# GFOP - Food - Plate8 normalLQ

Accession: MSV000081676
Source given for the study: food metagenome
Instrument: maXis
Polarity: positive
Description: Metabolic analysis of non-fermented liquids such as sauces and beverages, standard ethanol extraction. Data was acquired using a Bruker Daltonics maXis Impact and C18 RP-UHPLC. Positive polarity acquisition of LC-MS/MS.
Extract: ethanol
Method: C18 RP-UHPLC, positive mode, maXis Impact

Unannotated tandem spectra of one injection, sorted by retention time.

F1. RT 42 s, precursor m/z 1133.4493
abundant, >30%: 226.9512 | less abundant, 10-30%: 158.9623, 362.9255, 430.9120 | low abundance, <10%: 90.9760, 227.9558, 294.9324, 363.9296, 431.9230, 498.9000, 566.8839, 634.8795, 702.8523, 770.8549, 838.8360, 872.8378, 906.8193, 907.3392, 907.8286, 940.8220, 941.3203, 974.8220, 975.2876, 1008.8050, 1042.8003, 1110.7933

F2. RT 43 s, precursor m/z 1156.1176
abundant, >30%: 226.9506 | less abundant, 10-30%: 90.9756, 158.9641, 362.9248, 430.9153 | low abundance, <10%: 227.9556, 294.9336, 363.9279, 498.9057, 566.8855, 634.8720, 702.8613, 770.8458, 838.8339, 872.8284, 906.8381, 940.8242, 941.8314, 974.8221, 1008.8032, 1042.7921, 1043.3024, 1076.8010, 1110.7795, 1144.7838

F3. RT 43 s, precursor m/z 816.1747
abundant, >30%: 158.9631, 226.9522, 430.9137 | less abundant, 10-30%: 270.9754, 362.9265, 498.9001, 566.8852, 702.8633 | low abundance, <10%: 90.9772, 135.0007, 200.9513, 227.9365, 242.9242, 294.9403, 311.0085, 336.9263, 378.8972, 406.9474, 634.8738, 770.8536, 771.8676

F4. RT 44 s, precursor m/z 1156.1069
abundant, >30%: 226.9506 | less abundant, 10-30%: 90.9764, 158.9638, 362.9258, 430.9117 | low abundance, <10%: 227.9538, 228.9569, 294.9419, 498.9013, 566.8844, 634.8793, 702.8631, 770.8494, 838.8447, 872.8295, 906.8253, 940.8238, 974.8196, 1008.7995, 1042.7910, 1076.7997, 1110.7939

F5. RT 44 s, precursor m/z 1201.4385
abundant, >30%: 226.9505 | less abundant, 10-30%: 90.9769, 158.9632, 362.9252, 430.9157 | low abundance, <10%: 159.9700, 227.9531, 294.9357, 498.9017, 566.8896, 634.8765, 702.8575, 770.8521, 838.8466, 872.8306, 906.8301, 940.8260, 974.8105, 1008.8094, 1009.3076, 1042.7996, 1076.7917, 1110.7723, 1110.8204, 1111.2844, 1111.8093, 1178.7755

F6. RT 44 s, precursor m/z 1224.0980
abundant, >30%: 158.9637, 226.9513 | less abundant, 10-30%: 90.9763, 362.9248, 430.9135 | low abundance, <10%: 227.9552, 242.9242, 294.9375, 498.9004, 566.8885, 634.8741, 702.8622, 770.8540, 838.8405, 906.8266, 940.8121, 941.3122, 974.8131, 1008.8024, 1009.8135, 1042.7991, 1076.7944, 1110.7814, 1111.3004, 1111.7910, 1144.7874, 1178.7687, 1212.7683

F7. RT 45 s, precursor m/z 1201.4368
abundant, >30%: 226.9502 | less abundant, 10-30%: 158.9634, 362.9263, 430.9120 | low abundance, <10%: 90.9759, 227.9539, 294.9352, 498.9015, 566.8969, 634.8778, 702.8627, 770.8580, 838.8436, 906.8244, 940.8177, 974.8113, 1008.7961, 1009.2953, 1042.7872, 1076.7939, 1110.7917, 1144.7759, 1178.7775

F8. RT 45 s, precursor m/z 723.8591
abundant, >30%: 158.9634, 226.9497, 430.9140 | less abundant, 10-30%: 90.9762, 200.9518, 362.9244, 498.9003, 566.8803 | low abundance, <10%: 270.9713, 294.9380, 336.9210, 472.9014, 634.8724, 702.8628

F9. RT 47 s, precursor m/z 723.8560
abundant, >30%: 226.9509, 430.9121 | less abundant, 10-30%: 158.9626, 294.9380, 362.9264 | low abundance, <10%: 90.9771, 135.0016, 200.9527, 226.9144, 270.9759, 336.9223, 498.9036, 566.8889, 634.8709, 702.8665

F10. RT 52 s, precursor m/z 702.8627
abundant, >30%: 226.9509 | less abundant, 10-30%: 158.9635, 362.9259, 430.9133 | low abundance, <10%: 90.9761, 227.9546, 294.9382, 498.8997

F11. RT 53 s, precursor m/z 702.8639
abundant, >30%: 226.9510 | less abundant, 10-30%: 158.9634, 362.9258, 430.9139 | low abundance, <10%: 90.9765, 227.9559, 294.9386

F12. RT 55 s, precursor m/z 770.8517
abundant, >30%: 226.9509 | less abundant, 10-30%: 158.9633, 362.9259, 430.9134 | low abundance, <10%: 90.9761, 227.9541, 294.9370, 363.9290, 431.9166, 498.9003, 566.8893
